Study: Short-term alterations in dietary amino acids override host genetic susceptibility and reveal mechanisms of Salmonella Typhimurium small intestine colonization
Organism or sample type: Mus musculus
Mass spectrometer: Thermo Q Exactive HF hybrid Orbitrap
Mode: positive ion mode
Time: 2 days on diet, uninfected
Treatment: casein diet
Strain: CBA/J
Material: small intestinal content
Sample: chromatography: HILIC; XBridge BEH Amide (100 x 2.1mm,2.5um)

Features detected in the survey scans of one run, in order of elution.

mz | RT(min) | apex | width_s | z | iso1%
310.163 | 10.33 | 4.8e5 | 3 | - | -
225.123 | 10.33 | 3.7e5 | 6 | 1 | 10
846.308 | 10.33 | 1.5e6 | 7 | 1 | 37
748.794 | 10.33 | 9.5e5 | 4 | 1 | 15
273.144 | 10.33 | 7.8e5 | 6 | 1 | 13
77.290 | 10.33 | 4.8e5 | 6 | - | -
298.187 | 10.33 | 4.7e5 | 3 | 1 | 17
118.086 | 10.34 | 9.3e5 | 7 | - | -
128.019 | 10.34 | 5.1e5 | 1 | - | -
851.264 | 10.35 | 2.5e6 | 2 | 1 | 30
362.203 | 10.35 | 1.9e6 | 4 | 1 | 16
318.177 | 10.35 | 8.0e5 | 3 | 1 | 14
153.033 | 10.35 | 5.8e5 | 1 | - | -
82.538 | 10.36 | 5.8e5 | 1 | - | -
169.046 | 10.36 | 2.2e6 | 1 | - | -
130.017 | 10.36 | 5.8e5 | 1 | - | -
94.045 | 10.36 | 6.2e5 | 1 | - | -
162.076 | 10.36 | 5.7e5 | 11 | - | -
132.014 | 10.36 | 3.5e5 | 1 | - | -
123.040 | 10.37 | 1.7e6 | 2 | - | -
82.014 | 10.37 | 9.3e5 | 2 | - | -
169.046 | 10.38 | 3.1e6 | 1 | - | -
73.532 | 10.39 | 8.8e5 | 2 | - | -
266.016 | 10.40 | 2.3e6 | 2 | - | -
171.043 | 10.40 | 5.8e5 | 3 | - | -
74.096 | 10.40 | 3.0e6 | 2 | - | -
153.039 | 10.40 | 5.3e5 | 6 | - | -
73.532 | 10.41 | 1.1e6 | 1 | - | -
157.028 | 10.41 | 8.0e5 | 11 | - | -
378.996 | 10.41 | 5.3e5 | 8 | - | -
200.973 | 10.41 | 4.2e5 | 8 | - | -
424.955 | 10.41 | 3.7e5 | 7 | - | -
129.020 | 10.42 | 1.2e6 | 2 | 1 | 8
338.970 | 10.42 | 8.1e5 | 7 | - | -
299.096 | 10.42 | 4.0e5 | 6 | - | -
124.041 | 10.42 | 4.0e5 | 5 | - | -
425.952 | 10.42 | 3.8e5 | 6 | - | -
269.010 | 10.42 | 3.8e5 | 8 | - | -
488.184 | 10.43 | 1.2e6 | 8 | 1 | 26
156.031 | 10.43 | 6.6e5 | 10 | 1 | 11
309.974 | 10.43 | 5.0e5 | 7 | - | -
83.038 | 10.43 | 4.1e5 | 4 | - | -
410.923 | 10.43 | 3.6e5 | 7 | - | -
337.969 | 10.43 | 2.1e6 | 7 | - | -
94.045 | 10.43 | 1.6e6 | 1 | - | -
123.040 | 10.43 | 2.8e6 | 2 | - | -
82.014 | 10.43 | 1.4e6 | 7 | - | -
130.017 | 10.43 | 1.2e6 | 8 | - | -
244.595 | 10.43 | 1.0e6 | 7 | 2 | 23
355.980 | 10.43 | 6.9e5 | 7 | - | -
283.026 | 10.43 | 6.8e5 | 8 | - | -
146.030 | 10.43 | 6.7e5 | 11 | 1 | 13
423.955 | 10.43 | 6.2e5 | 7 | - | -
84.012 | 10.43 | 3.4e5 | 9 | - | -
82.538 | 10.44 | 2.9e6 | 3 | - | -
296.943 | 10.44 | 5.0e5 | 7 | - | -
83.536 | 10.44 | 5.0e5 | 9 | - | -
73.532 | 10.44 | 1.2e6 | 2 | - | -
243.997 | 10.44 | 1.1e6 | 8 | 1 | 11
243.000 | 10.44 | 8.7e5 | 8 | 1 | 11
182.962 | 10.44 | 7.5e5 | 7 | 1 | 7
268.948 | 10.44 | 5.0e5 | 7 | - | -
357.977 | 10.44 | 3.0e5 | 7 | - | -
267.013 | 10.45 | 3.0e6 | 8 | - | -
445.115 | 10.45 | 7.5e5 | 11 | - | -
132.014 | 10.45 | 6.4e5 | 9 | 1 | 13
83.038 | 10.45 | 4.0e5 | 2 | - | -
406.193 | 10.45 | 3.6e5 | 5 | 1 | 17
94.045 | 10.45 | 1.6e6 | 2 | - | -
192.062 | 10.45 | 7.3e5 | 9 | 1 | 14
114.004 | 10.46 | 3.4e6 | 2 | 1 | 14
339.967 | 10.46 | 8.9e5 | 7 | - | -
125.038 | 10.47 | 4.1e5 | 10 | - | -
471.218 | 10.47 | 4.0e5 | 5 | 1 | 30
114.004 | 10.47 | 3.3e6 | 2 | - | -
123.040 | 10.47 | 2.6e6 | 4 | - | -
118.086 | 10.47 | 7.8e5 | 3 | - | -
109.025 | 10.47 | 6.4e5 | 9 | - | -
152.032 | 10.47 | 3.7e5 | 10 | - | -
83.038 | 10.47 | 3.4e5 | 3 | - | -
202.997 | 10.48 | 1.9e6 | 5 | 1 | 11
316.977 | 10.48 | 6.1e5 | 4 | - | -
333.132 | 10.49 | 5.0e5 | 13 | 1 | 16
381.200 | 10.50 | 4.7e5 | 7 | - | -
116.071 | 10.50 | 3.7e5 | 12 | - | -
169.046 | 10.51 | 3.0e6 | 1 | - | -
94.045 | 10.52 | 8.1e5 | 2 | - | -
118.086 | 10.52 | 8.7e5 | 2 | - | -
310.163 | 10.53 | 3.8e5 | 1 | - | -
118.086 | 10.54 | 8.1e5 | 1 | - | -
298.052 | 10.54 | 3.4e5 | 6 | 1 | 16
332.138 | 10.54 | 3.2e5 | 4 | - | -
74.096 | 10.55 | 3.1e6 | 2 | - | -
273.144 | 10.57 | 1.3e6 | 3 | - | -
118.086 | 10.57 | 8.8e5 | 2 | - | -
309.149 | 10.58 | 3.1e5 | 3 | - | -
273.144 | 10.59 | 1.6e6 | 1 | - | -
698.768 | 10.59 | 5.1e5 | 5 | 2 | 66
348.188 | 10.59 | 4.3e5 | 4 | 1 | 17
797.827 | 10.59 | 3.9e5 | 4 | 2 | 84
867.874 | 10.60 | 1.2e6 | 5 | 2 | 73
118.086 | 10.60 | 9.1e5 | 5 | - | -
639.293 | 10.60 | 5.4e5 | 6 | - | -
225.123 | 10.60 | 3.8e5 | 9 | - | -
868.877 | 10.61 | 4.2e5 | 6 | 1 | 14
381.224 | 10.61 | 6.0e5 | 6 | - | -
246.134 | 10.61 | 5.7e5 | 16 | 1 | 15
292.158 | 10.61 | 3.7e5 | 8 | 1 | 12
273.144 | 10.61 | 1.9e6 | 6 | 1 | 14
74.096 | 10.62 | 3.4e6 | 2 | - | -
77.290 | 10.62 | 1.1e6 | 9 | - | -
77.291 | 10.62 | 5.5e5 | 9 | - | -
116.071 | 10.62 | 3.9e5 | 22 | - | -
291.155 | 10.62 | 2.6e6 | 9 | - | -
310.163 | 10.62 | 1.1e6 | 5 | - | -
310.547 | 10.62 | 3.8e5 | 9 | - | -
307.793 | 10.62 | 3.7e5 | 9 | - | -
617.324 | 10.64 | 1.5e6 | 5 | 1 | 25
310.163 | 10.64 | 1.1e6 | 3 | - | -
332.151 | 10.64 | 5.8e5 | 7 | - | -
918.398 | 10.64 | 8.6e5 | 6 | - | -
102.128 | 10.64 | 3.5e5 | 28 | - | -
639.306 | 10.65 | 4.1e5 | 5 | 1 | 26
309.176 | 10.66 | 9.9e5 | 2 | - | -
293.135 | 10.66 | 4.8e5 | 8 | - | -
309.180 | 10.66 | 3.5e5 | 8 | - | -
347.121 | 10.66 | 3.0e5 | 7 | 1 | 18
118.086 | 10.66 | 8.9e5 | 1 | - | -
798.816 | 10.67 | 3.8e5 | 4 | - | -
918.899 | 10.67 | 8.3e5 | 7 | 2 | 57
309.157 | 10.69 | 7.2e5 | 2 | - | -
162.076 | 10.71 | 5.7e5 | 5 | - | -
312.177 | 10.71 | 4.8e5 | 7 | - | -
762.824 | 10.72 | 1.6e6 | 5 | 2 | 66
434.213 | 10.72 | 7.9e5 | 6 | 1 | 20
575.267 | 10.72 | 4.3e5 | 6 | 1 | 22
288.137 | 10.73 | 6.3e5 | 5 | 2 | 24
748.794 | 10.75 | 4.1e5 | 5 | 2 | 50
134.081 | 10.75 | 3.1e5 | 65 | - | -
337.171 | 10.75 | 3.1e5 | 12 | - | -
748.293 | 10.76 | 5.7e5 | 6 | - | -
146.165 | 10.77 | 3.4e5 | 11 | - | -
741.303 | 10.80 | 3.1e6 | 5 | 2 | 66
1008.361 | 10.80 | 1.3e6 | 6 | 1 | 41
689.211 | 10.80 | 1.2e6 | 11 | - | -
1013.316 | 10.80 | 6.7e5 | 7 | 1 | 39
156.077 | 10.81 | 4.7e5 | 18 | - | -
686.309 | 10.81 | 4.1e5 | 7 | 1 | 32
175.119 | 10.81 | 3.9e5 | 38 | 1 | 8
74.096 | 10.82 | 3.3e6 | 3 | - | -
118.086 | 10.82 | 9.6e5 | 12 | - | -
667.229 | 10.82 | 9.3e5 | 9 | 1 | 26
690.214 | 10.82 | 3.4e5 | 10 | 1 | 25
146.165 | 10.82 | 8.6e5 | 3 | - | -
162.076 | 10.82 | 5.8e5 | 6 | - | -
151.035 | 10.82 | 4.3e5 | 13 | - | -
598.283 | 10.85 | 3.3e5 | 12 | - | -
146.165 | 10.86 | 1.1e6 | 2 | - | -
789.811 | 10.87 | 4.8e5 | 6 | 2 | 79
146.165 | 10.87 | 1.2e6 | 3 | - | -
162.076 | 10.87 | 5.6e5 | 3 | - | -
74.096 | 10.88 | 3.2e6 | 2 | - | -
826.854 | 10.88 | 3.8e5 | 5 | 2 | 64
134.081 | 10.88 | 3.0e5 | 7 | - | -
118.086 | 10.89 | 8.8e5 | 2 | - | -
125.986 | 10.89 | 6.6e5 | 21 | - | -
156.077 | 10.89 | 4.5e5 | 5 | - | -
701.272 | 10.89 | 3.7e5 | 5 | 1 | 30
125.986 | 10.92 | 6.4e5 | 2 | - | -
567.251 | 10.92 | 3.0e5 | 12 | - | -
162.076 | 10.92 | 5.9e5 | 3 | - | -
440.213 | 10.92 | 3.7e5 | 14 | - | -
787.813 | 10.92 | 3.3e5 | 5 | 2 | 75
118.086 | 10.93 | 9.0e5 | 2 | - | -
421.175 | 10.93 | 4.0e5 | 5 | 2 | 37
116.071 | 10.93 | 3.5e5 | 4 | - | -
437.224 | 10.94 | 1.7e6 | 11 | 1 | 22
460.190 | 10.94 | 3.7e5 | 12 | - | -
74.096 | 10.96 | 3.2e6 | 5 | - | -
424.212 | 10.96 | 1.1e6 | 11 | - | -
880.390 | 10.96 | 8.9e5 | 6 | 2 | 84
125.986 | 10.96 | 7.1e5 | 3 | - | -
439.212 | 10.96 | 2.5e6 | 14 | - | -
146.165 | 10.97 | 1.3e6 | 2 | - | -
446.224 | 10.97 | 4.0e5 | 10 | - | -
156.077 | 10.98 | 4.6e5 | 4 | - | -
713.290 | 10.98 | 3.2e5 | 5 | - | -
694.788 | 10.99 | 4.6e5 | 10 | 2 | 68
691.769 | 10.99 | 1.7e6 | 5 | 2 | 61
118.086 | 10.99 | 9.2e5 | 1 | - | -
167.013 | 10.99 | 3.5e5 | 19 | - | -
74.096 | 11.00 | 3.2e6 | 5 | 1 | 5
118.086 | 11.02 | 8.6e5 | 3 | - | -
125.986 | 11.02 | 8.3e5 | 3 | - | -
525.260 | 11.03 | 4.6e5 | 16 | - | -
385.219 | 11.07 | 9.5e5 | 6 | 1 | 18
543.277 | 11.07 | 4.9e5 | 13 | - | -
524.256 | 11.07 | 2.1e6 | 16 | - | -
156.077 | 11.07 | 3.3e5 | 2 | - | -
74.096 | 11.09 | 3.0e6 | 2 | - | -
